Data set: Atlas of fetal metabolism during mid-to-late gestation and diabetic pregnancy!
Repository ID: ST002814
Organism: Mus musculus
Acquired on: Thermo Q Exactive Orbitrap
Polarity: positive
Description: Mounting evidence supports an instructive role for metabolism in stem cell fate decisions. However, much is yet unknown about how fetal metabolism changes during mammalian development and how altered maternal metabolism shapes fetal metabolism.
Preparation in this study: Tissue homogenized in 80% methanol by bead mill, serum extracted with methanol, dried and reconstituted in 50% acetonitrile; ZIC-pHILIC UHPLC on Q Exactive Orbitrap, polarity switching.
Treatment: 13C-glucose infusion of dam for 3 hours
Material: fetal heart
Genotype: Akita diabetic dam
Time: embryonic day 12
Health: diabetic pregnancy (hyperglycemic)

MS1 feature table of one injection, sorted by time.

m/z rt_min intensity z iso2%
111.0257 7.44 5.4e4 - -
228.1951 7.44 4.5e4 - -
123.0553 7.49 2.0e5 - -
789.1276 7.49 1.8e5 1 -
212.0832 7.49 9.6e4 - -
212.1767 7.49 7.0e4 - -
274.1217 7.49 6.4e4 - -
149.1023 7.49 5.7e4 - -
85.0481 7.49 4.9e4 - -
269.1054 7.49 3.6e4 - -
321.1136 7.54 1.8e5 - -
559.1563 7.54 1.2e5 - -
169.0577 7.54 1.1e5 - -
268.1016 7.54 1.1e5 - -
155.0421 7.54 7.4e4 - -
367.1489 7.54 7.0e4 - -
189.1227 7.54 6.4e4 - -
377.1210 7.54 5.0e4 - -
219.1734 7.54 4.4e4 - -
212.0141 7.54 3.9e4 - -
397.0930 7.60 1.4e5 1 -
725.1938 7.60 1.2e5 1 -
220.0807 7.60 8.9e4 - -
238.0913 7.60 8.8e4 - -
434.1424 7.60 8.2e4 - -
147.1026 7.60 7.0e4 - -
403.1132 7.60 6.6e4 - -
167.0333 7.60 5.3e4 - -
244.1114 7.60 4.6e4 - -
156.1281 7.60 3.3e4 - -
110.0713 7.65 2.4e5 - -
149.0228 7.65 1.6e5 - -
270.0632 7.65 1.2e5 - -
219.0968 7.65 1.1e5 - -
295.1126 7.65 8.7e4 - -
310.0553 7.65 7.6e4 - -
272.1707 7.65 6.5e4 - -
323.1439 7.65 6.2e4 - -
157.0734 7.65 5.1e4 - -
156.0543 7.65 4.9e4 - -
195.0877 7.65 4.9e4 - -
301.1326 7.65 4.2e4 - -
256.2626 7.65 3.7e4 - -
112.0505 7.65 3.3e4 - -
212.0843 7.70 1.3e5 - -
305.1001 7.70 1.1e5 - -
76.0399 7.70 1.1e5 - -
531.1345 7.70 1.0e5 - -
212.1032 7.70 7.4e4 - -
161.1278 7.70 6.5e4 - -
158.0806 7.70 4.1e4 - -
160.0964 7.70 3.7e4 - -
301.1417 7.75 1.2e5 - -
265.0227 7.75 1.0e5 - -
296.0895 7.75 8.6e4 - -
168.0319 7.75 7.8e4 - -
266.1224 7.75 6.8e4 - -
156.0972 7.75 4.3e4 - -
433.3294 7.75 4.3e4 - -
657.2723 7.75 4.3e4 - -
316.0757 7.75 3.9e4 - -
257.1487 7.75 3.4e4 - -
98.9833 7.80 1.7e5 - -
491.1555 7.80 1.6e5 - -
441.1466 7.80 1.5e5 1 -
315.1415 7.80 1.4e5 - -
361.1814 7.80 1.3e5 - -
360.1490 7.80 1.3e5 - -
105.0740 7.80 9.6e4 - -
148.0131 7.80 8.5e4 - -
148.1238 7.80 6.0e4 - -
311.1202 7.80 5.6e4 - -
146.9799 7.80 5.1e4 - -
233.0760 7.80 5.1e4 - -
150.0601 7.80 4.9e4 - -
149.0151 7.80 3.1e4 - -
102.0551 7.85 2.3e5 - -
435.1261 7.85 2.3e5 - -
148.0397 7.85 2.2e5 - -
148.0656 7.85 1.9e5 - -
359.1466 7.85 1.7e5 - -
436.1297 7.85 1.3e5 - -
148.1077 7.85 1.3e5 - -
437.1333 7.85 1.2e5 - -
320.2170 7.85 8.4e4 - -
393.1160 7.85 7.6e4 - -
80.9730 7.85 6.7e4 - -
438.1361 7.85 6.4e4 - -
361.1534 7.85 5.9e4 - -
86.0604 7.85 5.9e4 - -
71.0726 7.85 5.7e4 - -
150.0462 7.85 4.6e4 - -
149.1118 7.85 4.5e4 - -
106.0774 7.85 3.7e4 - -
629.2500 7.90 1.6e5 - -
152.0469 7.90 1.1e5 - -
339.1067 7.90 1.1e5 - -
474.1494 7.90 8.8e4 - -
326.2367 7.90 6.8e4 - -
103.0584 7.90 6.1e4 - -
